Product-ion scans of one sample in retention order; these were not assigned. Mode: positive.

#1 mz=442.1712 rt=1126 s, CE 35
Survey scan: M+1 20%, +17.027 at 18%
134.1293:7 280.0380:39 295.1362:15 326.2479:37 367.0631:11 368.3020:17 395.7630:9 398.8512:16 401.0152:12 406.0284:15 419.8053:13 424.0532:100 425.1086:20 427.0982:57

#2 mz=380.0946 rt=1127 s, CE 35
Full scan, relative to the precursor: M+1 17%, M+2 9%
112.0943:2 131.1588:2 143.0853:1 148.1461:1 176.9905:5 188.0960:1 209.0487:13 233.9966:6 251.0789:100 305.0039:13 311.9397:10 362.1373:3

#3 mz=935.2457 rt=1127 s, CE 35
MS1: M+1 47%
287.2823:40 493.2275:26 510.0963:19 593.1248:52 611.2176:25 635.1765:25 704.3099:18 755.0193:39 771.9194:27 773.0037:100 776.2911:23 785.9311:19 813.9915:18 917.2133:47

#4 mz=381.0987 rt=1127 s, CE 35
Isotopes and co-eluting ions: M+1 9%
131.1026:2 177.1158:5 177.9858:3 208.9618:9 210.0752:8 234.0105:3 234.9142:3 251.0699:67 252.0633:100 305.0238:3 306.0687:14 311.9744:3 313.0734:6 363.0628:3

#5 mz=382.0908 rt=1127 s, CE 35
143.1494:2 177.0907:3 179.1397:3 208.9989:2 210.0995:2 210.9961:12 235.7687:5 251.0726:13 252.1924:20 253.1147:100 306.2294:2 307.0653:13 314.0355:6 364.1206:4

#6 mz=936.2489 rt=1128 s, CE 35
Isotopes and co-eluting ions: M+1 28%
287.1378:22 340.1422:46 398.8528:32 448.2044:30 548.8897:23 611.1092:25 612.2510:25 621.3542:20 715.7332:30 754.5533:34 774.2493:98 862.7889:24 918.2684:100 927.5256:43

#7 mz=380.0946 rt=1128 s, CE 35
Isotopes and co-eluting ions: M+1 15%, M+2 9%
112.0973:2 143.1595:2 177.0618:5 208.9645:13 234.0458:5 251.0828:100 305.1119:12 312.1214:2 362.0270:3

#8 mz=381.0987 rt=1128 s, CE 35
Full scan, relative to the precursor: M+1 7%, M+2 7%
131.1721:2 143.0628:2 177.0384:4 178.1306:3 208.9865:11 210.0694:8 233.9731:3 234.9386:5 251.0812:58 252.0659:100 305.1180:3 306.0886:15 313.0426:4 363.0474:5

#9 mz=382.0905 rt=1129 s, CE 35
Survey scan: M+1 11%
143.1773:2 177.1136:2 179.0105:2 209.1040:3 210.0467:2 211.0650:13 236.0432:4 251.0793:14 252.1845:24 253.0464:100 306.2047:3 307.1145:12 313.9089:4 364.1107:3

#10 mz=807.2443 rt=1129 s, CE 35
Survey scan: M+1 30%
385.2040:32 391.8716:33 433.9619:39 450.7252:49 499.4409:42 560.3622:31 596.5198:63 608.5418:33 613.3641:55 644.2146:39 725.2097:100 746.4232:50 787.0353:53 788.4940:75

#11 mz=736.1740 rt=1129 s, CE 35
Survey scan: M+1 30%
380.0822:21 526.1528:12 574.5102:30 583.7894:16 616.4413:19 646.3193:36 648.4265:14 660.9301:29 665.8555:19 678.0508:15 681.1155:13 688.3333:17 700.0381:29 718.2121:100

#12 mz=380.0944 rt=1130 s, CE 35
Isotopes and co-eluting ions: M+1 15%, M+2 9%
112.1016:1 130.1313:1 131.1519:1 143.1127:2 148.0476:1 177.1253:4 188.1500:1 209.0723:13 234.0590:5 251.0346:100 305.0914:12 311.9623:2 362.1539:3

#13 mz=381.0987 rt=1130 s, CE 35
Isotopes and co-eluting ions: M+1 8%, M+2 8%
131.1458:2 143.0884:2 177.0535:4 178.1514:3 209.0139:10 210.0943:9 233.9347:3 235.0089:4 251.1078:65 252.0617:100 304.8986:3 306.0617:14 312.9507:2 363.0879:4

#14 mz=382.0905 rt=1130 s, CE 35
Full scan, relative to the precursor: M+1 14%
131.1544:2 143.0738:2 177.1307:3 179.1492:3 208.9983:2 210.9879:13 236.0072:6 251.0246:11 252.2254:22 253.0960:100 306.2431:2 307.1051:13 314.0246:2 364.1460:3

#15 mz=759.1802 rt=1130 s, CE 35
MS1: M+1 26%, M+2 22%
250.9993:9 281.0450:1 305.1621:2 380.1021:100

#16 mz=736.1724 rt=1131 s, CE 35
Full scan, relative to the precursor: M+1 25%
404.9329:25 455.3923:20 513.3345:34 533.1310:26 556.2516:19 559.0242:20 626.2190:22 630.2657:19 649.7966:18 661.2345:25 664.7862:23 679.9211:23 700.4112:18 718.3669:100

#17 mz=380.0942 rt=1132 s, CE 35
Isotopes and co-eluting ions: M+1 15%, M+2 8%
112.0612:2 131.1217:1 143.1149:2 148.0581:1 176.9973:4 208.9982:11 233.8625:4 251.0424:100 305.0008:10 311.9534:1 362.1213:3

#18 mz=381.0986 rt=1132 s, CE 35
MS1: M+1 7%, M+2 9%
131.0177:2 144.1271:2 177.0950:4 178.0963:3 209.0262:10 210.0435:6 234.0441:3 235.0089:4 251.0195:57 252.0345:100 305.0646:4 306.0939:16 362.9961:4 364.0359:1

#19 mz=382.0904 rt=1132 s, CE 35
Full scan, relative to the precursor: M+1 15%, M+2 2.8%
112.1314:2 143.1364:2 177.1175:3 179.1552:2 208.9476:3 210.0715:3 211.0238:12 236.0027:6 251.0620:17 252.1687:26 253.0407:100 306.2064:3 307.0277:11 364.1214:2

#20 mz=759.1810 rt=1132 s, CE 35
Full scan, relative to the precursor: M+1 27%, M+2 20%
251.0212:9 305.1027:1 380.1309:100

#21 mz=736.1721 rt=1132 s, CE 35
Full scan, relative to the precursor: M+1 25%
329.1411:17 424.2018:17 433.9827:42 436.1382:19 442.9690:20 524.9303:26 525.9708:24 606.4988:19 626.0565:17 661.2841:31 665.7547:94 679.9703:74 718.3177:100 722.3717:18

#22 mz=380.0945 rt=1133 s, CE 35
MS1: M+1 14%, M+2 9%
112.0622:2 131.1264:1 143.0153:1 177.0533:4 208.9771:11 234.0182:4 251.0242:100 305.0480:11 311.9125:1 361.9894:1

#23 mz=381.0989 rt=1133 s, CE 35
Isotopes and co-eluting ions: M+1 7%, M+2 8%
112.1512:3 143.1414:2 177.1043:4 178.2215:3 209.0179:7 209.9931:7 233.9852:4 234.9088:3 251.0172:60 252.0902:100 305.1444:4 306.0654:17 362.9853:4 364.0255:1

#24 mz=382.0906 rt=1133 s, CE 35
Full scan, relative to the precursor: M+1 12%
112.1501:2 131.0922:2 177.0869:3 179.1107:2 208.9893:2 210.0235:2 211.0529:12 235.9642:5 251.0760:16 252.1480:24 253.0229:100 306.1552:3 307.1070:10 364.1174:2

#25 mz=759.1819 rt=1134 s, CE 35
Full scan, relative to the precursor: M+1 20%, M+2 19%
234.0091:1 251.0765:8 305.1119:1 380.1102:100

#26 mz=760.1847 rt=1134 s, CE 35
251.1776:20 281.0375:11 380.0385:100 381.0294:69 404.1501:13 429.2196:13 435.8058:9 538.9365:16 669.4908:11 699.1253:8 713.9354:13 718.1231:15 724.0173:9 741.9462:23

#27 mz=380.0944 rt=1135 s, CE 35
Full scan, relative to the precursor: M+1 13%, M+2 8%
112.0674:1 143.0856:2 148.0573:1 177.0897:5 209.0308:10 233.9537:5 251.0160:100 305.1177:11 362.0999:2 363.0614:1

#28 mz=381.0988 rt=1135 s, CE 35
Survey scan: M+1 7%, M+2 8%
112.1154:3 131.0306:3 143.1655:2 177.0408:4 178.0014:3 208.9511:12 209.9763:8 233.9547:3 235.0681:4 251.0140:58 252.0184:100 304.9991:3 305.9974:15 362.9715:2

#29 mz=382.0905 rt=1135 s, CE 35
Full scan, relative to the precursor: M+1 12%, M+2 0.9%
112.0994:2 131.0199:2 143.0977:2 177.0626:3 179.0130:2 209.1395:3 211.0403:12 236.0431:4 251.0587:17 252.1432:27 253.0411:100 306.0710:3 307.0022:13 364.1089:2

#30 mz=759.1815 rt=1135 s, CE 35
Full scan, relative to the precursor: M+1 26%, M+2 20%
251.0248:8 305.0117:1 379.9962:100

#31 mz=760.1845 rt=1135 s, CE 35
250.9605:16 281.0265:6 343.0388:9 380.1069:57 381.1845:100 431.9062:7 434.0197:7 459.3382:8 565.8951:7 568.1390:7 595.8058:10 657.9547:7 741.8185:19 742.4673:18

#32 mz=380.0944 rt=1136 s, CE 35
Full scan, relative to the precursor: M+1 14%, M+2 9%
112.1015:1 131.1445:1 143.1675:2 148.1469:1 177.0708:5 209.0174:13 233.9456:5 250.9778:100 287.0542:1 305.0426:12 361.9927:2

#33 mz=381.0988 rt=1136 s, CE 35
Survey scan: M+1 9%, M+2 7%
112.0510:2 130.0398:2 177.0664:3 178.1192:4 208.9457:9 210.0578:9 233.9249:2 234.9450:4 251.0678:49 252.0356:100 305.0477:5 306.1078:16 313.1046:2 363.1319:4

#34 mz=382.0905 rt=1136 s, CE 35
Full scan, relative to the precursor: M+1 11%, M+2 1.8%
112.0645:2 177.0063:3 179.1467:3 208.9786:3 210.0359:2 211.1250:10 235.9596:5 251.0524:17 252.2181:27 253.0206:100 305.3387:2 306.2756:2 307.0974:10 364.1298:3

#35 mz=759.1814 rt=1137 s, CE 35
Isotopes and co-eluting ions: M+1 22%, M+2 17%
251.1324:8 305.0857:2 380.0831:100

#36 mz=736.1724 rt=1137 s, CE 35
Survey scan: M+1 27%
380.1534:48 433.7611:27 607.3348:37 617.3737:28 621.4960:43 627.2801:41 679.9612:47 681.8411:44 694.3143:40 700.3424:52 717.5502:68 718.2686:100 719.8514:29 722.3882:63

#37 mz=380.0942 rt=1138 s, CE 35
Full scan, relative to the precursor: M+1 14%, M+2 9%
112.1044:2 131.0741:1 143.0945:2 148.0412:1 177.1033:4 209.0667:12 234.0073:4 251.0448:100 305.1007:13 311.9789:2 362.1396:2

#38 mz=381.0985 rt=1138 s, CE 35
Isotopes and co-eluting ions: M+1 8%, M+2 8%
131.1551:2 177.0224:4 178.0949:2 208.9906:10 210.0348:8 233.9219:3 235.0023:3 251.0978:56 252.0551:100 287.9755:2 305.1734:4 306.1158:14 313.0512:2 363.0601:3

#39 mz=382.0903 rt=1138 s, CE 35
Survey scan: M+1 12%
131.1326:2 177.0269:3 179.1777:3 209.0879:2 210.1637:2 211.0323:10 235.9467:5 251.0661:16 252.1982:25 253.0141:100 305.2392:2 307.0521:12 313.8839:2 364.1245:2

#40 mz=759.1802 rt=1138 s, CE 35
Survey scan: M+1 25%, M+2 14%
251.1115:10 305.0667:1 380.0361:100 385.2396:1 403.1028:5 595.1457:1 723.1647:1 741.2387:6

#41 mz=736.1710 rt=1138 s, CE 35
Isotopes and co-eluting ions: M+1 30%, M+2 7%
302.3776:17 434.2578:27 435.4761:17 464.0341:23 574.1384:20 605.1895:20 626.2866:15 660.8723:29 679.8453:75 700.2712:17 703.0276:31 717.9183:100 724.5120:25 727.3151:17

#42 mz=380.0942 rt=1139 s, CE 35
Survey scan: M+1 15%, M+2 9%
112.0502:1 131.1398:1 148.0074:1 177.0426:5 208.9861:13 233.9862:5 250.9934:100 305.1091:11 312.0607:2 362.1690:1

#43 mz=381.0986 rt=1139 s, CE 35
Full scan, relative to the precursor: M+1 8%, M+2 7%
143.0826:2 177.1016:3 178.1464:3 209.0140:9 210.0582:8 234.0706:3 234.9516:4 251.0276:62 252.1091:100 288.1512:2 304.9678:3 306.0977:18 313.0410:2 363.1823:3

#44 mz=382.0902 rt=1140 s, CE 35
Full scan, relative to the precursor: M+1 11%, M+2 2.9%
177.1400:3 179.1404:2 209.1392:2 210.2218:2 211.0170:11 236.0036:5 251.0847:19 252.0882:25 253.0535:100 289.1060:2 306.3370:4 307.0914:13 314.0797:4 364.0844:3

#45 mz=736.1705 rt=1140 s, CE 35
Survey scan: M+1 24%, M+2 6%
412.4437:30 559.6181:57 572.0986:32 574.3983:35 600.1000:23 608.1353:31 635.8397:22 665.8655:38 670.0339:38 679.9567:75 680.7473:33 717.6291:41 718.3918:100 722.4798:32

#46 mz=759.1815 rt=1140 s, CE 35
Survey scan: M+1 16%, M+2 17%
251.1484:7 282.2190:7 349.2852:4 380.1232:100 385.1388:6 403.1670:58 567.1956:4 583.0358:10 594.8044:4 653.2767:7 717.1871:8 722.5612:9 723.1784:15 741.0201:55

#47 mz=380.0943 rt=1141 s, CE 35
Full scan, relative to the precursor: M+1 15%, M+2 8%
112.0770:1 143.1022:1 148.0996:2 176.9747:4 188.0319:1 209.0609:12 233.9924:5 251.0375:100 287.0962:1 305.1036:11 312.0092:5 362.1686:2

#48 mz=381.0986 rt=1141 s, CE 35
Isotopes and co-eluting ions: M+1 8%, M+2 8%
112.0665:2 177.1353:5 178.0424:3 208.9744:10 209.9813:7 233.9635:3 235.0500:3 251.0659:55 252.0287:100 305.0395:4 306.0768:16 311.9142:2 312.9117:6 363.0539:4

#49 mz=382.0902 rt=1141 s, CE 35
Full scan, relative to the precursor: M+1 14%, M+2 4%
131.1408:2 177.1122:3 179.1199:3 208.9966:2 210.0814:3 210.9703:12 236.1174:4 251.0537:16 252.1808:24 253.0410:100 306.2213:3 307.1277:11 314.0353:7 364.0158:2

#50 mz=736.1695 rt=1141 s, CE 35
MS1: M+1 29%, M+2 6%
323.2715:41 372.9070:40 518.2023:60 526.1895:37 552.8865:51 574.2863:26 599.3121:31 645.2020:28 670.9698:45 679.9124:100 690.1853:29 700.4029:47 717.9710:74 722.4208:43

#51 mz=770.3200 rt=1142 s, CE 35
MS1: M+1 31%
414.2013:50 431.9340:27 452.4020:20 494.1358:21 564.0858:31 593.9796:72 608.2914:100 631.4119:17 651.2787:17 690.2344:16 719.3821:17 734.1765:26 741.0145:45 752.0583:67

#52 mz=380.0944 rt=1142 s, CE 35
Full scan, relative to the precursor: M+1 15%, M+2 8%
112.1506:1 131.0843:1 148.0671:1 177.1053:5 188.1396:1 209.0385:12 233.9899:5 251.0085:100 287.0208:1 304.9881:12 312.0565:8 362.0555:2

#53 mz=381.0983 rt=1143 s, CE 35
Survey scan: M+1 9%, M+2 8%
131.1552:2 177.0867:5 178.0280:3 209.0041:11 210.0584:7 233.9844:3 235.0287:4 251.0691:62 252.0595:100 304.9876:3 306.0443:18 311.9848:3 313.0153:10 363.0926:4

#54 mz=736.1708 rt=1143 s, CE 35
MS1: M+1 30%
257.9839:20 360.3394:24 499.2692:27 559.6860:27 574.0370:26 607.0493:56 621.1083:32 637.1541:59 679.9975:100 690.0361:53 717.2840:31 718.1724:60 719.2971:28 720.1678:43

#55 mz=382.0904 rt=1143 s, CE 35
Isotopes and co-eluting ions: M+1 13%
112.0611:2 177.0869:4 179.1801:2 209.0798:4 210.1695:3 211.0312:10 236.0130:5 251.0432:24 252.0293:40 253.0309:100 306.1422:5 307.0317:11 314.1031:10 364.0503:2

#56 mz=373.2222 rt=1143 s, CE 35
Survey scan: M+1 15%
109.1435:2 133.1381:1 135.1447:2 155.1260:3 175.2166:15 193.1684:17 211.1287:100 337.2009:1 355.0105:1

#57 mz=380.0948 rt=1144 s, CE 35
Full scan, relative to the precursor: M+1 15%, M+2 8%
112.1073:2 131.0606:1 143.0113:2 177.0626:4 209.0089:11 233.9796:5 251.0179:100 287.0418:1 305.0643:11 311.9760:12 362.0577:2

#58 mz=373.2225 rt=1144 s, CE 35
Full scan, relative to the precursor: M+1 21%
133.1450:2 135.1013:2 137.1096:2 155.1286:2 175.2097:12 193.2286:14 211.1682:100 355.1350:1

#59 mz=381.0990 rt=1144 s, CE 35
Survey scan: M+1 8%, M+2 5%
143.1793:2 177.0443:5 177.9558:3 208.9589:11 210.0803:9 234.0520:2 234.9761:4 251.0809:69 252.0269:100 305.1853:4 306.1201:17 311.9313:6 312.9277:16 363.0121:5

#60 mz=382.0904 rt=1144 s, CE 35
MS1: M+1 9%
143.0506:2 177.2072:3 179.1890:2 208.9913:3 209.9855:2 211.0973:11 236.0756:4 251.0743:19 252.1933:31 253.0966:100 306.1274:5 307.0741:12 313.8767:18 364.1239:3

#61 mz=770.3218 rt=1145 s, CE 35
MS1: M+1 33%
384.1901:11 431.9302:19 443.2893:14 545.9130:17 563.9850:11 594.1310:57 607.2326:18 608.1185:24 626.6840:15 706.5944:15 733.5178:12 737.4725:12 752.2217:100 753.1027:15

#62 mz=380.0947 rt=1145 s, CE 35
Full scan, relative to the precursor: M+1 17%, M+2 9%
112.1338:2 131.1231:1 143.1680:1 148.0801:1 177.1615:5 208.9857:12 234.0434:4 251.0076:100 287.1488:1 305.0219:11 311.9932:18 362.0900:2

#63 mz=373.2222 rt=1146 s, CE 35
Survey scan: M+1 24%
119.0370:2 133.1552:2 135.1685:1 137.1427:2 149.0567:1 155.1366:3 193.1143:15 211.2130:100 355.0931:2

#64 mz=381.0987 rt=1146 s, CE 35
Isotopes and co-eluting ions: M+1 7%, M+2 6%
131.1496:3 177.1015:3 178.1054:2 208.9727:11 209.9896:8 233.9417:4 235.0045:4 251.0829:65 252.0107:100 305.0721:4 306.1193:17 311.8718:6 312.9293:21 363.0321:5

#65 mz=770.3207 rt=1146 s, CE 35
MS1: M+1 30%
413.3426:66 430.5195:53 431.9568:70 471.6680:39 491.9734:37 540.3214:68 593.8522:56 604.5331:37 608.1189:100 720.8552:82 733.9184:64 743.2422:51 744.4719:61 751.9992:44

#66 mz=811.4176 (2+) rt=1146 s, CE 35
665.8079:6 680.1008:51 681.0118:11 723.1539:10 736.5597:100 737.5352:22 787.9921:15 788.6851:9 793.7847:7 801.7294:7 1065.5315:7 1164.5444:18 1165.5215:10 1221.5339:8

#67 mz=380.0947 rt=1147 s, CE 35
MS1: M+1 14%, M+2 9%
112.0849:2 143.0695:1 148.0522:2 176.9795:6 208.9724:13 233.9711:4 251.1467:100 305.1306:11 311.9703:31 362.0771:2

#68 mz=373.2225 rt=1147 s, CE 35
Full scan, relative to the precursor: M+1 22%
109.1008:1 133.0455:4 155.0766:3 175.1605:10 211.1896:100 299.1860:5 310.9584:2 318.7467:1 325.3082:1 342.9756:4 345.1306:2 355.1152:9 357.0787:7 357.8357:1

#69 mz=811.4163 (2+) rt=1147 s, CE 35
666.1540:19 680.0692:66 681.0485:17 722.6589:20 736.3177:91 737.0280:100 788.0975:26 793.1879:8 802.0146:8 1065.4939:11 1164.5271:25 1165.6117:15 1221.5833:10 1222.6187:8

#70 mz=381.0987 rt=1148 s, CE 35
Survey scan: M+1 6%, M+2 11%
131.0537:2 177.0070:4 178.0646:3 208.9984:11 210.0558:7 234.0229:3 235.0372:4 251.0681:68 252.0159:100 287.9411:2 304.9541:4 306.0830:14 312.0795:13 313.0289:36

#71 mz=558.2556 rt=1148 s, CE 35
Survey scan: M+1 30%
331.2004:18 339.0754:38 361.1326:5 429.0174:12 456.3845:12 462.2601:83 465.8989:13 468.0225:28 471.6507:100 497.1735:5 503.4609:16 509.4095:12 539.9247:6 546.6743:37

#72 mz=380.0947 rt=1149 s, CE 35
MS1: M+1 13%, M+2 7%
112.1059:2 131.1137:1 143.1229:2 148.1000:1 177.0168:5 209.0624:11 234.0410:4 251.0511:100 287.0266:2 305.1180:13 311.8971:41 362.1704:3

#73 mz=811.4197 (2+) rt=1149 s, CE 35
665.7845:6 666.4894:8 680.1168:50 681.0355:8 722.6430:13 736.6005:100 737.5567:16 788.1657:17 793.6838:6 801.6513:6 1065.4769:6 1164.4998:16 1165.5830:10 1221.5902:7

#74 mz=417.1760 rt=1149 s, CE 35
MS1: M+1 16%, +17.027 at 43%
245.2134:25 255.1013:44 269.8464:41 297.0367:24 309.1816:31 327.0096:35 351.3247:29 371.1529:39 376.0807:58 388.9533:34 399.2352:100 401.1165:55 402.0457:43 414.2513:27

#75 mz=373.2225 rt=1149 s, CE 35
109.1005:4 164.1792:2 193.2325:14 211.1806:100 258.8138:6 282.9763:2 287.2025:2 311.1422:9 326.9604:5 331.9873:2 336.9576:6 342.8106:3 355.0634:24 357.2706:7

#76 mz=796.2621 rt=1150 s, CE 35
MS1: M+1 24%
347.1500:26 380.1657:38 433.8549:71 498.4467:26 616.3865:40 623.3478:51 647.8398:27 663.5684:81 706.1765:32 715.6304:26 764.9153:32 773.4988:60 775.0258:67 777.8500:100

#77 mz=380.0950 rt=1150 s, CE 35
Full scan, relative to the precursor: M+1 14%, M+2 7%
112.1497:2 131.1580:2 143.1558:1 177.1459:5 208.9920:12 234.0911:3 251.0121:100 286.9299:1 304.9601:11 311.9395:60 362.0304:3 363.0600:1

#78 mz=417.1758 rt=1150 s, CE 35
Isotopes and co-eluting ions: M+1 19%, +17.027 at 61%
253.1575:32 308.9708:62 328.9307:86 357.1916:40 371.0636:41 373.1884:25 376.0222:29 383.9850:24 384.9499:36 387.2462:26 398.4026:26 399.1127:83 400.7683:100 401.8905:78

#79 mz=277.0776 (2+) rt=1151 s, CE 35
205.0819:7 206.9028:13 210.8924:23 217.1516:44 219.0741:22 223.6413:10 230.9425:53 234.0020:7 235.1665:22 248.8816:10 258.9807:46 260.2033:100 261.1544:10 262.1268:8

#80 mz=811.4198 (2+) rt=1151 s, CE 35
666.0330:12 680.0983:43 681.1205:8 722.5733:14 736.5861:100 737.5519:16 788.1216:16 793.1371:7 794.0349:5 801.6457:5 1065.5215:7 1164.5323:14 1165.6604:11 1221.5671:5

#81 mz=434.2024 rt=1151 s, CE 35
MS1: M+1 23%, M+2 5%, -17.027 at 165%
129.0600:16 147.0964:8 164.0963:15 165.0953:6 175.1024:6 207.0132:7 254.2535:10 255.1143:13 272.7920:55 287.9639:10 308.2342:12 308.9301:100 398.7990:7 416.6788:47

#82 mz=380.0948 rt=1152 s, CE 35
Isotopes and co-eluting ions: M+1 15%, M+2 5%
112.0718:2 131.0271:1 143.1237:2 148.0499:1 177.0918:5 208.9663:12 234.0485:4 251.0023:100 287.0421:2 305.0624:13 311.9238:68 361.9249:2

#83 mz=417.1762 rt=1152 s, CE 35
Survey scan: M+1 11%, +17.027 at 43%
164.8545:31 173.1957:24 255.1393:51 271.2118:32 286.3314:44 314.9956:40 355.1435:38 371.2614:68 374.3967:31 398.1857:38 399.2187:100 401.0429:49 402.2843:36 402.9959:41

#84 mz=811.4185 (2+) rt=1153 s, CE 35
666.0333:13 679.8867:31 680.5594:28 722.6383:12 736.6040:100 737.4941:22 787.9222:10 788.6890:14 793.2283:5 801.7025:6 1065.4357:7 1164.5256:16 1165.5344:10 1221.6455:7

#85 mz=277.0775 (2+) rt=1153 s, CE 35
188.1399:12 199.0885:17 204.8718:23 207.0349:19 210.9991:24 217.1164:78 218.0957:12 218.9667:21 231.0886:35 233.1232:23 235.2877:36 258.9269:30 260.2140:100 261.1247:22

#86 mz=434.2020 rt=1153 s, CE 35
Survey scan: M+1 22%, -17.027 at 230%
129.1247:22 207.0360:13 254.9146:11 290.9904:13 308.9592:100 310.0579:16 313.0109:13 359.0171:17 360.0269:14 361.0504:17 393.0389:27 407.0338:11 416.3062:55 417.0676:25

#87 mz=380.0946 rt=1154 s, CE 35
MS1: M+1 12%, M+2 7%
112.1518:2 131.1032:1 143.1074:2 148.0653:1 177.0826:5 208.9654:12 217.0252:2 233.9503:4 251.0465:100 305.1299:13 311.9722:90 362.2012:2

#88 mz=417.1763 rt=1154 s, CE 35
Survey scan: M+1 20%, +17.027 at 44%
245.1385:53 286.0534:24 333.2806:28 344.1718:81 355.2938:27 359.2139:42 371.0759:72 372.6504:27 389.1670:34 398.2395:50 399.0870:100 399.8318:45 402.1148:82 407.7677:26

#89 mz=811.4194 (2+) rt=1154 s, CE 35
666.0331:13 679.8454:26 680.5253:28 722.3101:8 723.1157:9 736.5886:100 737.5011:18 788.1364:18 793.5423:8 801.7104:7 1065.4342:7 1164.5281:18 1165.5449:10 1221.5593:6

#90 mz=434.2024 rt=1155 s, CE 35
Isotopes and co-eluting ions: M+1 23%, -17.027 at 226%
272.1198:23 289.0727:31 309.0170:45 320.9884:70 341.9509:19 360.1587:48 361.1494:70 364.8723:19 393.2632:32 406.3630:20 407.0324:47 414.4674:16 416.1432:100 416.9972:32

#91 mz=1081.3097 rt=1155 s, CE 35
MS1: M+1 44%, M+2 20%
479.0869:31 647.0384:7 694.8431:9 724.3773:35 739.1653:13 755.3485:5 772.8686:15 827.3934:12 906.7623:31 919.1692:4 935.0720:100

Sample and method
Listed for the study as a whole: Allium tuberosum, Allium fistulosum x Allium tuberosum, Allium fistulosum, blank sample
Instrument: LTQ-FT (Thermo Fisher Scientific)
Sample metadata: tissue: leaf; cultivar: Nakamidori; organism: Allium fistulosum x Allium tuberosum
Title: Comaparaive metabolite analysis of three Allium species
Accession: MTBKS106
